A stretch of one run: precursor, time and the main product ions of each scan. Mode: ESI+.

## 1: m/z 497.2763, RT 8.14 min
"156.0569","138"
"184.0729","478"
"197.0781","100"
"238.1426","102"
"263.2533","103"
"311.2317","102"
"313.2704","108"
"323.3463","140"
"441.2185","361"
"497.2772","999"

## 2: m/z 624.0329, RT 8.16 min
"393.9690","34"
"415.9709","22"
"455.9851","24"
"475.9921","26"
"477.9873","51"
"540.0043","121"
"558.0146","39"
"622.0286","999"
"624.0323","25"

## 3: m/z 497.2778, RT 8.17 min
"104.1089","317"
"151.0593","113"
"184.0715","389"
"185.0758","146"
"283.1740","155"
"322.3481","129"
"323.3464","129"
"441.2092","184"
"442.2189","133"
"497.2743","999"

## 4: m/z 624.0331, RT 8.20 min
"393.9699","34"
"413.9762","22"
"415.9715","23"
"455.9852","22"
"475.9940","25"
"477.9884","51"
"540.0051","124"
"558.0145","38"
"622.0292","999"
"624.0337","24"

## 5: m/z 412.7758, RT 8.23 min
"163.0162","539"
"181.0247","118"
"184.0716","116"
"319.1947","551"
"320.1944","126"
"337.2036","999"
"338.2076","211"
"339.2186","107"
"341.2377","158"
"359.2471","117"

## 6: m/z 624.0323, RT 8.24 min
"393.9694","35"
"455.9854","28"
"475.9913","28"
"477.9883","50"
"540.0045","144"
"558.0153","49"
"622.0283","999"
"624.0320","28"

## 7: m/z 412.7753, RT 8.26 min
"124.9987","112"
"162.9442","114"
"163.0129","316"
"181.0200","131"
"319.1927","951"
"320.1940","168"
"337.2033","999"
"338.2068","161"
"341.2311","217"
"359.2484","129"

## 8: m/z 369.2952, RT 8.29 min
"100.9710","95"
"109.0999","90"
"151.1473","130"
"163.1457","98"
"184.0758","90"
"229.9536","94"
"247.0340","107"
"311.2957","108"
"352.3620","97"
"369.2945","999"

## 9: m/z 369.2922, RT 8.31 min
"107.0799","80"
"129.9545","79"
"158.9694","77"
"176.9837","85"
"199.0010","85"
"229.9305","90"
"265.1057","77"
"324.8514","77"
"354.2234","80"
"369.2928","999"

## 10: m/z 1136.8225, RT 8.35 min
"146.9787","172"
"603.5248","51"
"625.5024","133"
"626.5068","83"
"749.4938","227"
"750.4974","117"
"808.5672","999"
"809.5695","433"
"810.5706","145"
"811.5809","48"

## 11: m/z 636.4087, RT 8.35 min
"109.0983","211"
"155.1003","222"
"184.0718","249"
"198.1434","127"
"216.1519","166"
"229.1373","130"
"309.1270","138"
"311.3064","154"
"495.3943","999"
"496.3967","550"

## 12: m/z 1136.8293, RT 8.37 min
"146.9795","157"
"204.0822","73"
"603.5281","64"
"625.5073","145"
"749.4981","268"
"750.5020","161"
"751.5104","56"
"808.5731","999"
"809.5754","443"
"810.5748","135"

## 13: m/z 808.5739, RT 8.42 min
"146.9798","748"
"184.0707","999"
"603.5254","233"
"604.5281","90"
"625.5098","475"
"626.5116","219"
"627.5167","68"
"749.4995","435"
"750.5026","200"
"808.5730","607"

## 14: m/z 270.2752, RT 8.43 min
"93.0711","38"
"116.1081","69"
"128.1030","76"
"128.9594","40"
"136.0611","47"
"137.1298","75"
"147.0780","47"
"151.1069","53"
"252.2616","46"
"270.2747","999"

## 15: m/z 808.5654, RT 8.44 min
"146.9783","958"
"184.0689","999"
"603.5204","286"
"604.5239","94"
"625.5033","656"
"626.5057","265"
"627.5128","87"
"749.4940","515"
"750.4957","267"
"808.5643","730"

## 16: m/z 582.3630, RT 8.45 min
"98.9820","71"
"155.0065","197"
"173.0172","131"
"337.0155","40"
"397.3588","999"
"398.3614","396"
"399.3611","48"
"410.3536","184"
"411.3519","50"
"525.1682","100"

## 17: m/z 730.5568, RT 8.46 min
"121.0955","103"
"184.0685","999"
"307.2916","84"
"337.2667","95"
"339.2802","539"
"340.2862","168"
"341.2914","91"
"392.2876","114"
"506.3504","121"
"591.5228","80"

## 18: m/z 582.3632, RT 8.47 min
"98.9820","81"
"106.0455","43"
"155.0063","166"
"173.0158","158"
"184.0685","70"
"397.3581","999"
"398.3612","291"
"399.3648","106"
"410.3528","127"
"558.0029","45"

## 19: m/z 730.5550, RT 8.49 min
"124.9971","102"
"184.0684","999"
"307.2882","119"
"337.1958","120"
"337.2645","125"
"339.2801","857"
"340.2816","195"
"392.2859","130"
"506.3504","94"
"589.5414","109"

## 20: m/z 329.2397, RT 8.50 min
"105.0673","445"
"117.0660","503"
"131.0827","999"
"133.0982","752"
"145.0972","718"
"147.1137","483"
"161.1278","432"
"173.1278","564"
"187.1445","444"
"329.2401","653"

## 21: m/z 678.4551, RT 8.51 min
"124.9965","72"
"184.0686","999"
"185.0721","88"
"313.2655","25"
"351.2373","36"
"367.1823","51"
"410.1639","24"
"675.2686","308"
"676.2701","192"
"678.4556","83"

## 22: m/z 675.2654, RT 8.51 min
"149.1278","32"
"163.9179","30"
"184.0681","764"
"367.1812","46"
"409.1675","88"
"471.1243","46"
"472.1284","40"
"503.8305","33"
"655.3057","34"
"675.2681","999"

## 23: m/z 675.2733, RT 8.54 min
"47.9166","95"
"184.0704","999"
"204.0859","110"
"238.1098","97"
"238.1803","95"
"334.1856","94"
"367.1894","119"
"368.1877","112"
"673.2635","203"
"675.2733","758"

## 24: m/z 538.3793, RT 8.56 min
"163.1495","63"
"173.0157","125"
"216.0582","71"
"282.2820","122"
"319.1991","63"
"337.2070","63"
"367.3715","70"
"397.3624","999"
"398.3664","351"
"399.3723","99"

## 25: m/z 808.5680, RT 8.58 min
"146.9790","999"
"184.0693","301"
"603.5225","282"
"604.5254","132"
"625.5039","753"
"626.5068","294"
"749.4944","533"
"750.4982","244"
"751.4989","66"
"808.5670","945"

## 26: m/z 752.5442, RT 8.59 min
"119.0816","101"
"184.0677","135"
"203.1739","115"
"269.2209","124"
"294.3092","109"
"307.2941","121"
"361.2653","999"
"362.2680","254"
"392.2842","220"
"611.5295","100"

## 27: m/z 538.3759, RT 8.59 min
"98.9833","54"
"155.0064","97"
"216.0578","48"
"300.2804","45"
"305.3192","47"
"366.3641","258"
"367.3651","58"
"397.3596","999"
"398.3623","347"
"399.3667","70"

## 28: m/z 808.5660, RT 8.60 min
"146.9784","999"
"184.0686","240"
"603.5199","269"
"604.5226","112"
"625.5018","693"
"626.5051","251"
"749.4919","536"
"750.4934","205"
"751.4982","59"
"808.5639","828"

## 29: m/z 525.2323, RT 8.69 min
"124.9998","71"
"155.0109","48"
"184.0717","208"
"193.1595","47"
"337.1971","97"
"341.2988","48"
"342.2990","78"
"391.1621","76"
"506.3573","52"
"525.2333","999"

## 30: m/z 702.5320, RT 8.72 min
"121.0970","140"
"135.1119","127"
"149.1285","175"
"184.0690","235"
"280.2646","145"
"337.2681","120"
"339.2827","999"
"340.2876","179"
"341.2938","139"
"364.2490","223"

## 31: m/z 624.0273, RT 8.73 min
"393.9661","43"
"415.9681","22"
"455.9812","33"
"475.9886","28"
"477.9840","51"
"539.9999","126"
"541.0002","22"
"558.0095","46"
"622.0232","999"
"624.0270","23"

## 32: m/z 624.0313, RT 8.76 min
"393.9694","37"
"413.9766","23"
"455.9864","23"
"475.9919","24"
"477.9872","55"
"540.0051","125"
"541.0065","23"
"558.0141","39"
"622.0285","999"
"624.0328","28"

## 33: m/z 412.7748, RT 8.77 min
"125.0005","182"
"163.0143","252"
"180.9554","101"
"184.0728","110"
"319.1939","579"
"320.1977","208"
"323.2184","106"
"337.2032","999"
"338.2049","294"
"355.2163","128"

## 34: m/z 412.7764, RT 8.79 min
"163.0161","626"
"166.0610","102"
"184.0703","165"
"319.1932","683"
"320.1915","140"
"337.2018","999"
"338.2095","229"
"339.2145","109"
"341.2378","133"
"355.2149","107"

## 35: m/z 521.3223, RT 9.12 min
"155.0108","45"
"169.0349","48"
"184.0723","137"
"205.1740","54"
"233.1507","60"
"303.1597","46"
"311.2318","45"
"350.3835","96"
"436.2535","51"
"521.3201","999"

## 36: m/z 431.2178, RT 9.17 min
"137.0426","100"
"155.1075","97"
"184.0713","136"
"205.0545","100"
"270.1517","112"
"281.1141","105"
"337.1987","170"
"362.1833","97"
"373.3009","137"
"431.2177","999"

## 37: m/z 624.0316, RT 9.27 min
"331.9527","24"
"351.9590","24"
"393.9685","34"
"455.9860","28"
"475.9910","36"
"477.9881","54"
"540.0046","136"
"558.0151","50"
"622.0284","999"
"624.0320","26"

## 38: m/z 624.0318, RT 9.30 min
"331.9522","30"
"393.9698","39"
"413.9760","24"
"415.9704","24"
"455.9862","28"
"475.9927","27"
"477.9881","49"
"540.0052","129"
"558.0142","50"
"622.0286","999"

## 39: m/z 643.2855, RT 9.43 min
"143.0849","51"
"155.1065","54"
"173.0764","54"
"184.0704","85"
"273.0951","55"
"301.1435","92"
"348.1838","60"
"350.3591","52"
"472.3538","51"
"643.2830","999"

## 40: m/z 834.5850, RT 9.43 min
"146.9800","196"
"184.0709","999"
"185.0761","64"
"649.5106","100"
"650.5134","62"
"651.5264","170"
"773.5063","66"
"774.5071","90"
"832.5709","126"
"834.5932","67"

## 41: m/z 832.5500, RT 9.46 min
"123.1129","45"
"146.9768","200"
"184.0664","999"
"185.0683","55"
"548.2925","63"
"649.4936","97"
"651.5109","191"
"773.4898","100"
"775.5029","100"
"832.5499","107"

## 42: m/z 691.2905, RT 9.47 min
"138.0513","158"
"169.0577","123"
"184.0667","261"
"237.2136","107"
"252.2655","144"
"264.2587","180"
"367.1682","100"
"393.1701","104"
"536.4903","134"
"691.2903","999"

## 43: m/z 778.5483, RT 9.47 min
"146.9777","287"
"184.0666","999"
"185.0686","118"
"203.1707","104"
"307.2878","165"
"361.2591","123"
"387.2747","345"
"597.4648","168"
"599.4835","129"
"723.4703","134"

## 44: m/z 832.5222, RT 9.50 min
"124.9914","55"
"146.9710","173"
"184.0606","999"
"185.0617","84"
"649.4750","92"
"650.4781","50"
"651.4909","55"
"652.5551","61"
"775.4715","72"
"832.5179","66"

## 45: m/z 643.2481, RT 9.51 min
"184.0604","31"
"245.1750","16"
"375.1423","36"
"391.1328","18"
"470.2632","17"
"599.0394","14"
"616.3308","18"
"622.2745","28"
"623.2685","39"
"643.2472","999"

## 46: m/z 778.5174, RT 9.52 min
"146.9702","602"
"184.0603","999"
"269.2094","163"
"339.2693","177"
"361.2480","243"
"387.2622","726"
"389.2766","256"
"392.2620","172"
"599.4585","193"
"723.4406","234"

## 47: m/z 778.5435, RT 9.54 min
"146.9759","230"
"184.0672","999"
"185.0681","150"
"307.2923","127"
"361.2592","277"
"387.2719","452"
"388.2772","282"
"389.2885","148"
"597.4641","141"
"723.4741","138"

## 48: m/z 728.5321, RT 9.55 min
"184.0694","172"
"294.2982","122"
"305.2836","122"
"307.2868","142"
"308.2946","119"
"337.2610","451"
"338.2611","150"
"339.2764","999"
"340.2847","135"
"392.2766","181"

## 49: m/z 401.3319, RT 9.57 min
"95.0831","217"
"157.0960","192"
"159.1099","174"
"175.1084","152"
"184.0657","138"
"189.1237","115"
"239.1772","113"
"247.9262","151"
"383.3239","165"
"401.3318","999"

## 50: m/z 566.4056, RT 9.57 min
"91.0552","78"
"109.1025","127"
"155.0977","74"
"166.0878","79"
"295.2918","74"
"300.2805","97"
"394.3975","266"
"425.3907","999"
"426.3919","287"
"505.3434","97"

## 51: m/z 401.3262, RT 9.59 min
"109.0974","206"
"115.9575","215"
"159.1100","277"
"163.1380","250"
"173.1263","244"
"199.1434","200"
"215.1319","187"
"365.3063","209"
"383.3177","277"
"401.3280","999"

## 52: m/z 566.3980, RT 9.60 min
"149.0846","136"
"155.0056","139"
"213.0400","137"
"313.2627","141"
"394.3922","249"
"425.3818","999"
"426.3862","458"
"427.3875","165"
"506.3570","160"
"566.3936","160"

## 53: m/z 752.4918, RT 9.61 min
"121.0906","78"
"133.0891","95"
"184.0560","284"
"203.1615","91"
"269.2038","101"
"294.2880","147"
"307.2713","202"
"361.2418","999"
"362.2445","318"
"392.2580","292"

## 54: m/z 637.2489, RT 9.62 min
"147.1030","91"
"336.9937","344"
"337.9952","83"
"393.0510","393"
"469.0756","83"
"525.1345","395"
"526.1363","121"
"581.1917","999"
"582.1952","295"
"637.2479","348"

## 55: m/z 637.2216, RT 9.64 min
"147.0964","87"
"239.0139","74"
"336.9788","424"
"393.0332","433"
"469.0542","82"
"525.1100","409"
"526.1131","105"
"581.1659","999"
"582.1686","291"
"637.2211","278"

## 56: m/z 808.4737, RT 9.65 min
"124.9827","33"
"146.9612","200"
"184.0481","999"
"185.0509","37"
"603.4532","93"
"625.4318","158"
"626.4337","44"
"749.4058","114"
"750.4113","50"
"808.4747","139"

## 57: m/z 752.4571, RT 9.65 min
"114.0756","118"
"184.0481","296"
"203.1523","136"
"269.1890","112"
"294.2771","161"
"307.2575","212"
"361.2248","999"
"362.2268","245"
"392.2375","182"
"611.4553","101"

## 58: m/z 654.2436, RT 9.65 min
"336.9780","195"
"393.0319","185"
"525.1094","292"
"526.1118","82"
"581.1647","999"
"582.1671","273"
"583.1706","63"
"637.2191","671"
"638.2225","257"
"639.2239","61"

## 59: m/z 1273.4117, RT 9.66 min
"525.1008","31"
"581.1565","347"
"582.1584","100"
"583.1608","22"
"637.2111","999"
"638.2131","302"
"639.2151","72"

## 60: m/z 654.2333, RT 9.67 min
"336.9729","188"
"393.0277","243"
"525.1009","305"
"526.1030","68"
"581.1557","999"
"582.1588","329"
"583.1585","74"
"637.2089","632"
"638.2125","243"
"639.2143","53"

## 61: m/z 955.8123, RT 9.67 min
"336.9729","36"
"393.0268","76"
"525.1013","103"
"526.1036","26"
"581.1563","562"
"582.1583","168"
"583.1620","45"
"637.2102","999"
"638.2131","291"
"639.2143","69"

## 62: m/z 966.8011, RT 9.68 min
"393.0271","60"
"525.1004","108"
"581.1540","629"
"582.1585","220"
"637.2085","999"
"638.2124","419"
"639.2162","88"
"659.1879","911"
"660.1893","404"
"661.1910","102"

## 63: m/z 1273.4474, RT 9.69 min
"525.1160","49"
"581.1724","400"
"582.1746","126"
"583.1774","26"
"637.2277","999"
"638.2303","352"
"639.2330","70"

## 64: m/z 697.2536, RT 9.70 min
"147.0983","26"
"336.9793","42"
"393.0385","36"
"525.1160","54"
"581.1703","205"
"582.1733","73"
"637.2282","118"
"638.2325","61"
"659.2075","999"
"660.2089","235"

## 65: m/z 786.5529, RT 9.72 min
"124.9917","42"
"184.0633","999"
"185.0643","129"
"786.5500","132"

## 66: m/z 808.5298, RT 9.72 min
"146.9718","912"
"184.0611","999"
"603.4943","203"
"604.4984","92"
"625.4754","699"
"626.4789","293"
"627.4812","86"
"749.4595","578"
"750.4622","215"
"808.5302","722"

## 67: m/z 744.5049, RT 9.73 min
"123.1087","60"
"184.0608","538"
"263.2196","53"
"267.2503","57"
"306.2588","57"
"337.2483","56"
"341.2806","51"
"603.4936","999"
"604.4963","515"
"605.5016","137"

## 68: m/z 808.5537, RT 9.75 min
"146.9762","771"
"184.0661","999"
"603.5126","233"
"604.5162","93"
"625.4930","679"
"626.4963","256"
"749.4816","511"
"750.4849","190"
"751.4908","78"
"808.5533","656"

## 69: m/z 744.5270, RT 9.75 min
"95.0837","46"
"109.0960","61"
"123.1126","63"
"184.0658","841"
"263.2278","105"
"267.2587","91"
"306.2661","114"
"603.5118","999"
"604.5156","478"
"605.5241","140"

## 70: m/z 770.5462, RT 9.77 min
"184.0679","999"
"185.0706","67"
"267.2566","98"
"341.2952","110"
"342.2971","77"
"627.5107","186"
"628.5137","94"
"629.5316","548"
"630.5338","317"
"631.5379","69"

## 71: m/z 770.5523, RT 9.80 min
"122.1015","62"
"184.0683","999"
"332.2878","56"
"341.2967","131"
"342.2997","64"
"627.5173","253"
"628.5202","103"
"629.5340","643"
"630.5376","334"
"631.5474","85"

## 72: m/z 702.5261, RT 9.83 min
"135.1099","89"
"184.0687","203"
"266.2787","106"
"279.2615","135"
"313.2643","323"
"339.2807","999"
"340.2845","209"
"364.2524","234"
"659.2728","129"
"660.2778","146"

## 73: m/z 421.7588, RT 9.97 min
"140.9952","371"
"163.0124","999"
"170.9933","294"
"179.0023","336"
"184.0716","836"
"185.0099","312"
"189.0001","829"
"190.9991","305"
"198.9971","382"
"199.0262","287"

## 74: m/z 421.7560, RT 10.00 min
"124.9980","470"
"154.9985","340"
"163.0111","769"
"170.9911","494"
"174.9876","496"
"184.0697","999"
"185.0060","628"
"198.9976","478"
"225.0392","410"
"334.1601","423"

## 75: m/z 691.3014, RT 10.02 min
"125.0015","63"
"145.0977","62"
"166.0917","71"
"171.1065","63"
"184.0665","132"
"214.0693","74"
"245.2252","64"
"257.1293","63"
"540.0117","78"
"691.3016","999"

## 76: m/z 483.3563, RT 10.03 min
"121.0984","125"
"167.0512","137"
"170.9999","159"
"282.2694","125"
"338.2080","144"
"339.2803","254"
"420.3449","166"
"425.3487","226"
"441.3224","148"
"483.3559","999"

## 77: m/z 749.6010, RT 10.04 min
"184.0703","999"
"203.1748","94"
"269.2204","61"
"307.2950","98"
"361.2677","498"
"362.2712","114"
"392.2846","173"
"573.4793","62"
"605.5345","77"
"611.5286","75"

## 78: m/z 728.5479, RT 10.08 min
"184.0697","332"
"305.2874","136"
"307.2956","219"
"337.2683","999"
"338.2713","305"
"339.2836","799"
"340.2887","319"
"392.2881","395"
"589.5324","140"
"591.5189","180"

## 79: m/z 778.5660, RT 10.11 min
"146.9802","127"
"184.0707","999"
"185.0728","94"
"361.2685","49"
"362.2805","43"
"387.2845","174"
"388.2914","91"
"535.4238","48"
"599.4915","83"
"721.4721","48"

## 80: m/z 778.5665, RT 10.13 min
"146.9806","109"
"184.0707","999"
"185.0729","127"
"385.2700","54"
"387.2847","173"
"388.2875","56"
"389.3000","55"
"392.2883","68"
"597.4794","68"
"599.4960","80"

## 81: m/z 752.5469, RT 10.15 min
"133.0979","64"
"184.0695","224"
"203.1759","143"
"269.2208","64"
"294.3110","100"
"307.2930","178"
"361.2672","999"
"362.2700","268"
"392.2846","250"
"611.5273","76"

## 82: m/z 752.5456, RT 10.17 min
"184.0694","323"
"185.0731","80"
"203.1756","140"
"269.2198","76"
"294.3093","114"
"307.2919","191"
"361.2669","999"
"362.2703","269"
"392.2851","290"
"611.5280","74"

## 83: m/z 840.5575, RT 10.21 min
"146.9796","79"
"184.0695","999"
"185.0740","64"
"653.5366","77"
"657.4936","240"
"658.4911","96"
"781.4857","120"
"782.4882","62"
"838.5397","78"
"840.5606","91"

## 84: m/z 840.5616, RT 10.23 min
"146.9807","63"
"184.0707","999"
"653.5454","113"
"655.4819","87"
"657.4921","155"
"658.5005","59"
"781.4893","110"
"782.5012","51"
"837.6126","56"
"840.5630","92"

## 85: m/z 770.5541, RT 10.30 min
"124.9973","56"
"146.9787","91"
"184.0689","999"
"185.0728","103"
"341.2979","85"
"627.5198","173"
"629.5366","459"
"630.5405","213"
"631.5493","94"
"768.5655","68"

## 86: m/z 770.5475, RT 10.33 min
"146.9752","46"
"184.0677","999"
"185.0724","43"
"341.2959","72"
"627.5144","61"
"628.5185","52"
"629.5314","317"
"630.5343","140"
"631.5405","50"
"711.5082","43"

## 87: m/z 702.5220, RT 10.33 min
"135.1131","107"
"149.1316","69"
"184.0671","335"
"279.2585","105"
"313.2644","144"
"339.2774","999"
"340.2847","167"
"364.2493","163"
"561.5073","97"
"563.5221","65"

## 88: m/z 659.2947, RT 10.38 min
"135.1175","19"
"138.0491","28"
"165.0211","19"
"184.0638","34"
"190.0907","19"
"204.0782","27"
"282.3111","20"
"355.1762","21"
"592.3948","19"
"659.2958","999"

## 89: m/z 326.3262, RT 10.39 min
"158.1449","89"
"171.0268","57"
"193.1476","55"
"233.8891","63"
"256.2512","479"
"256.3108","64"
"257.2535","92"
"303.2694","104"
"309.2000","65"
"326.3273","999"

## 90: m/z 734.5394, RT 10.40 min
"184.0650","999"
"185.0666","83"
"282.2671","71"
"339.2762","58"
"340.2782","61"
"554.4879","107"
"572.5018","52"
"591.5093","91"
"592.5101","105"
"734.5340","68"

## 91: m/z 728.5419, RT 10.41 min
"121.0980","160"
"184.0694","227"
"307.2921","163"
"308.2840","111"
"337.2655","999"
"338.2666","334"
"339.2800","958"
"340.2850","124"
"392.2827","286"
"591.5223","228"

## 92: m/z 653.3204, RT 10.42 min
"184.0700","107"
"264.2632","143"
"283.1346","73"
"367.1899","164"
"368.1988","85"
"447.1623","78"
"581.2526","88"
"597.2557","215"
"637.3257","87"
"653.3207","999"

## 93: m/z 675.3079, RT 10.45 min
"181.0817","127"
"184.0698","196"
"191.1028","111"
"195.0997","118"
"209.0909","130"
"243.0050","125"
"282.2684","168"
"367.2010","136"
"653.4487","118"
"675.3073","999"

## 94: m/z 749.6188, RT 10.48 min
"105.0691","36"
"121.1007","36"
"184.0731","999"
"185.0752","104"
"203.1783","59"
"307.2997","74"
"361.2728","309"
"362.2755","53"
"392.2916","102"
"605.5442","77"

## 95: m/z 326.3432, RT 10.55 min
"97.0638","115"
"107.0408","131"
"121.1056","122"
"172.1756","131"
"233.9034","248"
"235.8989","143"
"284.2939","246"
"285.2877","108"
"290.7972","127"
"326.3431","999"

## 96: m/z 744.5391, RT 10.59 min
"124.9962","21"
"146.9786","21"
"184.0681","999"
"185.0703","55"
"306.2730","22"
"337.2640","33"
"603.5190","352"
"604.5222","139"
"605.5291","62"
"683.4805","53"

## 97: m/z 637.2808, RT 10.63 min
"147.1100","84"
"184.0664","70"
"271.1950","51"
"369.1713","37"
"449.1318","283"
"450.1360","70"
"525.1624","42"
"581.2194","128"
"582.2250","45"
"637.2799","999"

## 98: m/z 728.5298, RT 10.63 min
"135.1101","75"
"137.1252","68"
"184.0670","214"
"307.2875","104"
"337.2605","999"
"338.2623","171"
"339.2745","544"
"340.2808","131"
"392.2763","199"
"591.5104","82"

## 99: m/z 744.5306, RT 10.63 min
"184.0658","999"
"185.0701","52"
"263.2243","38"
"267.2569","28"
"341.2894","28"
"603.5103","343"
"604.5139","174"
"605.5213","56"
"606.5247","29"
"683.4730","27"

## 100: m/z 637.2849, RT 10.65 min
"184.0650","117"
"239.0387","38"
"269.1212","39"
"271.1968","79"
"393.0697","59"
"449.1325","286"
"525.1669","52"
"581.2252","140"
"582.2318","65"
"637.2847","999"

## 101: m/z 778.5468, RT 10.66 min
"124.9947","53"
"146.9750","81"
"184.0668","999"
"185.0693","136"
"361.2621","66"
"387.2757","198"
"388.2802","45"
"389.2868","82"
"392.2795","46"
"599.4827","43"

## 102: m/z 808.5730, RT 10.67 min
"146.9796","513"
"184.0707","999"
"603.5268","141"
"604.5295","64"
"625.5087","310"
"626.5113","144"
"627.5172","34"
"749.4983","282"
"750.5019","109"
"808.5731","365"

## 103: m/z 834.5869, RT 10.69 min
"146.9788","211"
"184.0704","999"
"185.0742","76"
"629.5399","94"
"649.5071","49"
"651.5241","213"
"652.5273","78"
"775.5121","110"
"776.5143","89"
"834.5869","166"

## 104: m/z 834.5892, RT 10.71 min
"146.9792","314"
"184.0707","999"
"185.0734","55"
"629.5433","69"
"649.5039","55"
"651.5244","175"
"652.5286","144"
"775.5167","168"
"776.5197","69"
"834.5884","203"

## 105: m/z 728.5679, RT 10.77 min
"146.9824","246"
"184.0750","395"
"337.2763","999"
"338.2814","254"
"339.2924","446"
"542.4963","619"
"543.5005","365"
"666.4895","582"
"667.4937","379"
"725.5633","264"

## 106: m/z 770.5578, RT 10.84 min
"124.9978","37"
"146.9790","101"
"184.0704","999"
"341.3020","46"
"627.5281","87"
"629.5392","296"
"630.5453","167"
"631.5428","36"
"709.5030","69"
"710.5066","38"

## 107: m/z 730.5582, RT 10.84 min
"184.0701","617"
"294.3106","134"
"307.2962","111"
"337.2688","999"
"338.2706","357"
"339.2832","496"
"340.2865","133"
"392.2863","179"
"587.5294","84"
"591.5251","102"

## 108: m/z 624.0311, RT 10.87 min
"331.9499","20"
"393.9673","35"
"413.9726","24"
"455.9836","31"
"475.9907","34"
"477.9865","58"
"540.0026","137"
"558.0126","47"
"622.0261","999"
"624.0302","25"

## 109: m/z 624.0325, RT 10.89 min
"331.9519","28"
"393.9691","30"
"415.9717","27"
"455.9861","25"
"475.9907","30"
"477.9872","59"
"540.0048","170"
"558.0156","39"
"622.0285","999"
"624.0302","23"

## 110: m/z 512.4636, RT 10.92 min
"109.1022","106"
"126.0547","102"
"138.0566","176"
"182.1233","111"
"184.0773","138"
"294.8287","106"
"354.2643","123"
"389.2579","124"
"453.3927","133"
"512.4661","999"

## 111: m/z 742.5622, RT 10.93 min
"124.9991","36"
"146.9807","51"
"184.0724","999"
"185.0750","41"
"601.5174","40"
"603.5327","396"
"604.5355","147"
"605.5410","37"
"683.4974","34"
"742.5672","34"

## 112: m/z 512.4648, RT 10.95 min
"125.0630","72"
"138.0498","83"
"168.0622","83"
"184.0738","73"
"204.0835","101"
"319.3536","83"
"392.8389","78"
"453.3876","135"
"454.4007","92"
"512.4681","999"

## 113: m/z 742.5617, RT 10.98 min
"146.9832","26"
"184.0724","999"
"185.0750","58"
"267.2703","27"
"306.2763","44"
"603.5325","343"
"604.5349","152"
"605.5416","30"
"683.4963","65"
"742.5699","30"

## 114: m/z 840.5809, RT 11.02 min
"146.9837","107"
"184.0747","999"
"185.0782","107"
"569.4236","110"
"570.4262","96"
"657.5127","124"
"693.4201","231"
"694.4180","126"
"752.4915","197"
"753.4966","115"

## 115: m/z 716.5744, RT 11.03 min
"184.0746","999"
"252.2707","236"
"264.2709","907"
"265.2734","225"
"282.2817","164"
"518.4962","347"
"519.5026","84"
"520.5061","75"
"536.5092","135"
"698.5615","84"

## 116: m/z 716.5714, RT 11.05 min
"184.0737","490"
"252.2701","258"
"264.2692","999"
"265.2722","189"
"282.2812","154"
"506.4964","76"
"518.4955","241"
"519.5007","112"
"536.5059","185"
"698.5611","62"

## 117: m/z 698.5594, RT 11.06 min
"184.0731","681"
"252.2688","169"
"264.2689","999"
"265.2704","265"
"266.2826","307"
"279.2712","193"
"313.2777","263"
"339.2902","792"
"364.2595","230"
"622.0413","292"

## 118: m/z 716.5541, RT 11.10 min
"184.0694","192"
"252.2633","197"
"264.2634","999"
"265.2665","169"
"282.2737","117"
"506.4826","63"
"518.4816","173"
"519.4855","76"
"520.4942","58"
"536.4929","132"

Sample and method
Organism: Homo sapiens
MS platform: maXis
This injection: method: organic extract, maXis; material: gastrointestinal mucosal biopsy or stool
Project: Human dataset
